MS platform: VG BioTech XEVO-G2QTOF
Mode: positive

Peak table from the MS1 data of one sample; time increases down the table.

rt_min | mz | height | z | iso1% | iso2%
7.55 | 171.994 | 3.4e2 | - | - | -
7.56 | 128.951 | 4.5e2 | - | - | -
7.56 | 158.000 | 3.1e2 | - | - | -
7.56 | 141.963 | 2.9e2 | - | - | -
7.56 | 156.969 | 2.8e2 | - | - | -
7.57 | 199.991 | 3.7e2 | - | - | -
7.58 | 111.522 | 5.2e2 | - | - | -
7.58 | 199.989 | 3.9e2 | - | - | -
7.58 | 169.976 | 3.1e2 | - | - | -
7.58 | 182.986 | 5.4e2 | - | - | -
7.58 | 141.959 | 5.6e2 | - | - | -
7.59 | 186.986 | 2.7e2 | - | - | -
7.60 | 130.009 | 2.6e2 | - | - | -
7.61 | 158.000 | 2.7e2 | - | - | -
7.61 | 156.968 | 2.9e2 | - | - | -
7.62 | 169.978 | 4.5e2 | - | - | -
7.62 | 113.016 | 2.7e2 | - | - | -
7.62 | 199.988 | 3.9e2 | - | - | -
7.62 | 158.003 | 3.8e2 | - | - | -
7.63 | 111.522 | 3.9e2 | - | - | -
7.63 | 113.962 | 3.8e2 | - | - | -
7.63 | 139.988 | 3.0e2 | - | - | -
7.64 | 184.986 | 6.2e2 | - | - | -
7.65 | 110.520 | 3.4e2 | - | - | -
7.65 | 112.518 | 3.3e2 | - | - | -
7.65 | 199.992 | 3.7e2 | - | - | -
7.65 | 111.524 | 3.8e2 | - | - | -
7.65 | 288.289 | 3.3e2 | - | - | -
7.66 | 128.954 | 3.7e2 | - | - | -
7.66 | 139.987 | 3.3e2 | - | - | -
7.67 | 199.988 | 3.2e2 | - | - | -
7.67 | 159.966 | 3.0e2 | - | - | -
7.68 | 137.989 | 2.6e2 | - | - | -
7.69 | 112.518 | 3.2e2 | - | - | -
7.69 | 139.989 | 3.2e2 | - | - | -
7.69 | 110.520 | 3.4e2 | - | - | -
7.70 | 113.018 | 3.7e2 | - | - | -
7.70 | 184.985 | 4.8e2 | - | - | -
7.71 | 199.986 | 3.0e2 | - | - | -
7.71 | 158.002 | 2.6e2 | - | - | -
7.71 | 110.522 | 3.3e2 | - | - | -
7.72 | 112.521 | 4.0e2 | - | - | -
7.72 | 113.964 | 2.9e2 | - | - | -
7.74 | 199.990 | 4.0e2 | - | - | -
7.75 | 141.959 | 4.8e2 | - | - | -
7.75 | 159.964 | 2.8e2 | - | - | -
7.75 | 113.961 | 2.6e2 | - | - | -
7.75 | 112.518 | 3.3e2 | - | - | -
7.75 | 158.003 | 3.1e2 | - | - | -
7.75 | 184.982 | 2.9e2 | - | - | -
7.76 | 110.521 | 2.8e2 | - | - | -
7.76 | 177.056 | 5.7e2 | - | - | -
7.77 | 128.952 | 3.6e2 | - | - | -
7.78 | 149.024 | 5.0e2 | - | - | -
7.78 | 111.524 | 3.3e2 | - | - | -
7.78 | 113.017 | 3.8e2 | - | - | -
7.78 | 199.987 | 2.9e2 | - | - | -
7.79 | 110.522 | 2.9e2 | - | - | -
7.79 | 154.991 | 5.1e2 | - | - | -
7.79 | 139.988 | 2.8e2 | - | - | -
7.80 | 171.993 | 3.6e2 | - | - | -
7.80 | 126.973 | 2.8e2 | - | - | -
7.82 | 110.520 | 3.1e2 | - | - | -
7.82 | 113.964 | 4.4e2 | - | - | -
7.83 | 182.985 | 6.3e2 | - | - | -
7.83 | 113.018 | 3.2e2 | - | - | -
7.85 | 158.002 | 2.8e2 | - | - | -
7.85 | 130.010 | 2.7e2 | - | - | -
7.86 | 139.990 | 3.6e2 | - | - | -
7.86 | 137.987 | 3.3e2 | - | - | -
7.86 | 171.150 | 2.8e2 | - | - | -
7.87 | 158.002 | 3.2e2 | - | - | -
7.87 | 110.521 | 4.3e2 | - | - | -
7.87 | 128.949 | 3.3e2 | - | - | -
7.87 | 111.521 | 4.7e2 | - | - | -
7.87 | 186.982 | 2.7e2 | - | - | -
7.88 | 279.093 | 2.7e2 | - | - | -
7.88 | 169.978 | 3.8e2 | - | - | -
7.88 | 171.993 | 3.3e2 | - | - | -
7.89 | 137.992 | 2.6e2 | - | - | -
7.89 | 130.008 | 2.7e2 | - | - | -
7.89 | 199.988 | 3.7e2 | - | - | -
7.90 | 139.987 | 4.3e2 | - | - | -
7.90 | 112.519 | 3.3e2 | - | - | -
7.90 | 137.988 | 3.8e2 | - | - | -
7.90 | 171.149 | 2.8e2 | - | - | -
7.90 | 110.523 | 2.6e2 | - | - | -
7.91 | 128.951 | 4.0e2 | - | - | -
7.91 | 112.520 | 3.9e2 | - | - | -
7.92 | 199.988 | 4.1e2 | - | - | -
7.92 | 131.534 | 2.6e2 | - | - | -
7.93 | 139.990 | 3.2e2 | - | - | -
7.94 | 141.959 | 6.4e2 | - | - | -
7.94 | 158.003 | 4.3e2 | - | - | -
7.94 | 169.977 | 3.4e2 | - | - | -
7.95 | 113.019 | 3.7e2 | - | - | -
7.95 | 111.520 | 4.9e2 | - | - | -
7.95 | 113.965 | 3.3e2 | - | - | -
7.96 | 158.006 | 3.2e2 | - | - | -
7.97 | 199.989 | 4.4e2 | - | - | -
